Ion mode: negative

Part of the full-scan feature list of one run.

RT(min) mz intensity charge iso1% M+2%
15.80 873.494 2.0e1 - - -
15.80 240.871 1.3e1 - - -
15.81 792.502 1.4e1 - - -
15.83 868.532 1.7e1 - - -
15.83 144.886 1.6e1 - - -
15.83 899.489 1.0e1 - - -
15.83 638.137 6.1e0 - - -
15.83 780.482 5.1e0 - - -
15.86 240.875 1.2e1 - - -
15.86 828.365 1.0e1 - - -
15.90 199.851 1.5e1 - - -
15.90 715.180 1.2e1 - - -
15.90 896.532 6.3e0 - - -
15.92 134.896 2.2e1 - - -
15.92 355.172 7.8e0 - - -
15.93 161.892 1.9e1 - - -
15.93 101.937 1.7e1 - - -
15.93 143.900 1.0e1 - - -
15.93 154.950 8.1e0 - - -
15.93 844.545 8.1e0 - - -
15.95 425.364 1.9e1 - - -
15.95 144.920 1.0e1 - - -
15.97 1002.249 5.1e0 - - -
15.97 794.387 4.1e0 - - -
15.98 926.482 1.6e1 - - -
15.98 791.525 1.1e1 - - -
16.00 169.880 1.9e1 - - -
16.00 125.928 1.0e1 - - -
16.00 198.862 6.1e0 - - -
16.00 219.986 6.1e0 - - -
16.02 164.897 1.8e1 - - -
16.02 1001.281 1.1e1 - - -
16.03 158.893 2.0e1 - - -
16.05 774.497 1.5e1 - - -
16.05 816.516 1.3e1 - - -
16.05 353.200 7.7e0 - - -
16.05 259.813 5.1e0 - - -
16.07 118.926 1.1e1 - - -
16.07 132.873 7.1e0 - - -
16.09 145.893 6.1e0 - - -
16.10 433.325 2.1e1 - - -
16.12 134.865 5.1e0 - - -
16.12 188.886 5.1e0 - - -
16.12 800.364 5.1e0 - - -
16.14 714.173 1.7e1 - - -
16.14 689.457 1.2e1 - - -
16.14 729.483 1.1e1 - - -
16.15 720.420 1.1e1 - - -
16.17 293.181 1.4e1 - - -
16.17 132.924 9.7e0 - - -
16.17 384.724 7.3e0 - - -
16.19 811.171 7.1e0 - - -
16.21 143.900 1.0e1 - - -
16.21 240.875 7.6e0 - - -
16.21 282.781 6.1e0 - - -
16.22 234.817 1.9e1 - - -
16.22 244.821 7.1e0 - - -
16.22 805.212 6.1e0 - - -
16.24 695.429 2.1e1 - - -
16.24 260.820 1.1e1 - - -
16.24 123.907 7.7e0 - - -
16.24 125.902 7.2e0 - - -
16.24 714.477 6.6e0 - - -
16.26 144.888 1.9e1 - - -
16.26 118.926 1.4e1 - - -
16.26 169.987 7.1e0 - - -
16.26 135.895 5.1e0 - - -
16.26 355.168 4.1e0 - - -
16.27 741.436 2.2e1 - - -
16.27 201.860 2.0e1 - - -
16.27 142.885 1.6e1 - - -
16.27 140.898 8.1e0 - - -
16.27 198.863 7.8e0 - - -
16.27 242.820 7.1e0 - - -
16.29 284.788 5.1e0 - - -
16.31 425.368 1.6e1 - - -
16.31 220.828 6.1e0 - - -
16.31 248.827 4.1e0 - - -
16.34 144.891 2.1e1 - - -
16.34 280.785 8.1e0 - - -
16.34 182.867 6.1e0 - - -
16.34 383.340 6.1e0 - - -
16.36 271.231 3.0e0 - - -
16.38 176.849 1.8e1 - - -
16.39 102.935 1.3e1 - - -
16.39 397.234 1.3e1 - - -
16.39 180.844 1.2e1 - - -
16.39 719.442 7.0e0 - - -
16.41 136.898 1.1e1 - - -
16.41 235.818 1.1e1 - - -
16.41 134.867 9.1e0 - - -
16.43 399.711 1.4e1 - - -
16.43 789.236 7.1e0 - - -
16.44 316.780 4.1e0 - - -
16.46 293.186 1.3e1 - - -
16.46 219.987 1.1e1 - - -
16.46 198.867 7.9e0 - - -
16.46 185.861 6.1e0 - - -
16.46 256.824 5.1e0 - - -
16.46 190.889 5.1e0 - - -
